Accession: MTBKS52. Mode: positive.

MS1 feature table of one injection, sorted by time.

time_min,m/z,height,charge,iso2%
2.00,111.022,1.0e1,-,-
2.00,117.937,9.1e0,-,-
2.00,285.876,3.0e0,-,-
2.01,104.106,5.1e0,-,-
2.01,130.010,3.0e0,-,-
2.02,116.073,1.7e1,-,-
2.02,110.018,3.0e0,-,-
2.03,364.073,9.1e0,-,-
2.04,418.204,2.0e0,-,-
2.06,143.952,8.1e0,-,-
2.06,114.072,6.1e0,-,-
2.06,130.056,4.1e0,-,-
2.06,207.055,3.0e0,-,-
2.07,229.159,1.7e1,-,-
2.07,100.506,5.1e0,-,-
2.08,158.006,1.7e1,-,-
2.08,115.966,9.1e0,-,-
2.09,241.154,1.8e1,-,-
2.10,213.892,5.1e0,-,-
2.11,246.148,1.8e1,-,-
2.11,145.937,1.6e1,-,-
2.11,116.049,4.1e0,-,-
2.12,130.968,3.8e1,-,-
2.12,124.960,2.0e0,-,-
2.13,114.970,1.7e1,-,-
2.13,156.962,9.1e0,-,-
2.14,142.961,6.1e0,-,-
2.15,120.082,6.1e0,-,-
2.15,330.071,2.7e0,-,-
2.16,422.114,1.5e1,-,-
2.16,114.965,1.4e1,-,-
2.16,260.068,8.1e0,-,-
2.17,114.059,8.1e0,-,-
2.19,203.083,1.4e1,-,-
2.21,569.141,2.0e1,-,-
2.21,304.156,8.1e0,-,-
2.22,186.958,3.2e1,-,-
2.22,111.019,1.5e1,-,-
2.22,100.507,5.1e0,-,-
2.23,114.972,1.6e1,-,-
2.23,150.056,1.6e1,-,-
2.23,117.934,8.1e0,-,-
2.23,100.513,7.0e0,-,-
2.24,102.012,1.2e1,-,-
2.24,112.960,8.1e0,-,-
2.25,306.046,2.0e1,-,-
2.25,139.025,5.9e0,-,-
2.25,126.952,5.1e0,-,-
2.26,151.094,1.0e1,-,-
2.26,130.057,4.1e0,-,-
2.27,296.129,1.9e1,-,-
2.27,121.028,5.1e0,-,-
2.30,347.192,9.1e0,-,-
2.30,132.103,4.1e0,-,-
2.31,310.162,9.1e0,-,-
2.31,111.985,7.1e0,-,-
2.31,155.979,2.0e0,-,-
2.32,189.128,3.1e1,-,-
2.32,388.225,9.5e0,-,-
2.33,263.879,2.0e0,-,-
2.33,183.965,2.0e0,-,-
2.33,158.000,1.9e1,-,-
2.33,286.144,8.1e0,-,-
2.35,348.181,5.1e0,-,-
2.35,147.956,4.1e0,-,-
2.35,307.596,2.0e0,-,-
2.36,104.106,4.1e0,-,-
2.36,116.071,3.0e0,-,-
2.38,111.981,9.1e0,-,-
2.38,137.969,5.1e0,-,-
2.38,127.067,4.1e0,-,-
2.38,125.986,3.0e0,-,-
2.39,145.930,1.1e1,-,-
2.39,243.051,7.2e0,-,-
2.39,124.959,5.1e0,-,-
2.41,210.921,3.0e0,-,-
2.42,200.975,4.1e0,-,-
2.42,116.065,4.1e0,-,-
2.44,145.935,1.8e1,-,-
2.44,127.032,4.1e0,-,-
2.44,291.975,3.0e0,-,-
2.44,169.049,2.7e1,-,-
2.44,110.016,4.1e0,-,-
2.45,142.962,5.1e0,-,-
2.45,210.921,3.0e0,-,-
2.46,138.053,1.0e1,-,-
2.47,114.976,9.1e0,-,-
2.47,268.110,3.0e0,-,-
2.48,114.074,5.1e0,-,-
2.48,144.983,2.0e0,-,-
2.49,163.104,6.1e0,-,-
2.49,184.969,5.1e0,-,-
2.50,100.012,3.0e0,-,-
2.53,112.963,1.0e1,-,-
2.54,202.946,6.1e0,-,-
2.54,117.932,4.1e0,-,-
2.55,149.062,3.8e1,-,-
2.55,322.206,1.9e1,-,-
2.55,100.507,7.1e0,-,-
2.55,167.397,5.4e0,-,-
